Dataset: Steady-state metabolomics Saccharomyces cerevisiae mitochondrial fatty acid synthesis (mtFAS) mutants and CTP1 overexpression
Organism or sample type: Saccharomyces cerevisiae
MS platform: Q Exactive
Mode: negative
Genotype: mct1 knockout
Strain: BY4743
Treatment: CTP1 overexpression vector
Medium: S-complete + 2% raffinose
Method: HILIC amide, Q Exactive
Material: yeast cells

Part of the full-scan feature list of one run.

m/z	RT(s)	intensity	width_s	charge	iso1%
137.892	240	1.6e6	4	-	-
82.041	241	4.8e6	2	-	-
135.895	241	4.8e6	4	-	-
135.971	241	2.6e6	2	-	-
247.014	241	1.5e6	3	-	-
134.047	241	1.2e6	8	-	-
82.041	242	3.9e6	1	-	-
132.901	242	2.3e6	1	-	-
132.868	242	1.9e6	5	-	-
169.834	242	1.5e6	3	-	-
349.106	242	1.3e6	2	-	-
255.089	242	2.6e6	12	-	-
106.037	243	3.7e6	2	-	-
731.028	243	1.6e6	2	1	67
82.041	244	5.2e6	2	-	-
82.030	244	4.5e6	4	-	-
144.044	244	2.6e6	2	-	-
151.063	244	1.9e6	2	-	-
129.034	244	1.8e6	11	-	-
198.042	244	1.4e6	12	-	-
168.067	246	9.5e6	1	-	-
150.056	246	8.0e6	1	-	-
135.895	246	6.9e6	1	-	-
247.014	246	4.1e6	1	-	-
153.869	246	3.8e6	2	-	-
132.901	246	2.8e6	1	-	-
155.866	246	2.6e6	1	-	-
137.892	246	2.1e6	2	-	-
243.089	246	1.9e6	1	-	-
132.868	246	1.8e6	1	-	-
166.051	246	1.7e6	1	-	-
134.047	246	1.6e6	5	-	-
277.120	246	1.5e6	2	-	-
411.108	246	1.5e6	1	-	-
349.106	246	1.3e6	2	-	-
106.046	246	1.3e6	4	-	-
92.928	247	3.2e6	3	-	-
82.041	248	3.2e6	1	-	-
108.902	248	1.7e6	3	-	-
136.892	248	8.3e6	2	-	-
134.899	248	1.9e6	2	-	-
82.030	249	4.7e6	2	-	-
106.045	249	3.3e6	4	-	-
179.058	249	1.7e6	38	-	-
239.069	249	2.1e6	9	-	-
188.047	249	1.4e6	4	-	-
175.063	250	9.5e6	48	-	-
170.047	250	4.3e6	7	-	-
82.030	250	4.3e6	1	-	-
108.021	250	4.0e6	3	-	-
117.021	250	4.0e6	3	-	-
146.056	250	3.3e6	3	-	-
99.020	250	2.9e6	3	-	-
81.046	250	2.8e6	18	-	-
125.036	250	2.8e6	8	-	-
132.040	250	2.7e6	3	-	-
118.005	250	2.2e6	2	-	-
121.028	250	2.1e6	3	-	-
121.056	250	1.8e6	2	-	-
102.010	250	1.7e6	3	-	-
140.002	250	1.6e6	5	-	-
199.082	250	1.5e6	7	-	-
149.055	250	1.5e6	3	-	-
124.016	250	1.4e6	3	-	-
145.016	250	1.4e6	1	-	-
106.005	250	1.3e6	4	-	-
135.895	250	4.7e6	3	-	-
150.056	250	4.3e6	3	-	-
108.040	250	2.4e6	3	-	-
137.892	250	2.2e6	3	-	-
154.041	250	1.5e6	3	-	-
94.925	251	2.1e6	2	-	-
733.025	251	1.5e6	1	-	-
247.014	251	3.7e6	2	-	-
108.902	251	1.9e6	2	-	-
134.048	251	1.4e6	8	-	-
82.030	252	4.2e6	2	-	-
89.015	252	9.0e6	3	-	-
142.041	252	6.6e6	3	1	8
120.021	252	5.7e6	2	-	-
146.047	252	2.2e6	7	-	-
141.021	252	2.1e6	2	-	-
97.005	252	1.8e6	3	-	-
129.034	252	1.7e6	2	-	-
173.066	252	1.6e6	3	-	-
144.044	252	2.3e6	1	-	-
151.063	252	2.2e6	8	-	-
731.029	253	3.6e6	2	-	-
247.014	253	3.4e6	1	-	-
82.041	253	6.1e6	2	-	-
82.030	253	4.7e6	1	-	-
151.063	253	1.7e6	2	-	-
107.038	254	4.0e6	1	-	-
120.044	254	1.3e6	3	-	-
247.014	254	5.9e6	1	-	-
135.895	254	4.7e6	1	-	-
411.108	254	1.9e6	3	-	-
344.185	254	1.6e6	3	-	-
82.041	255	4.5e6	3	-	-
82.030	255	4.1e6	2	-	-
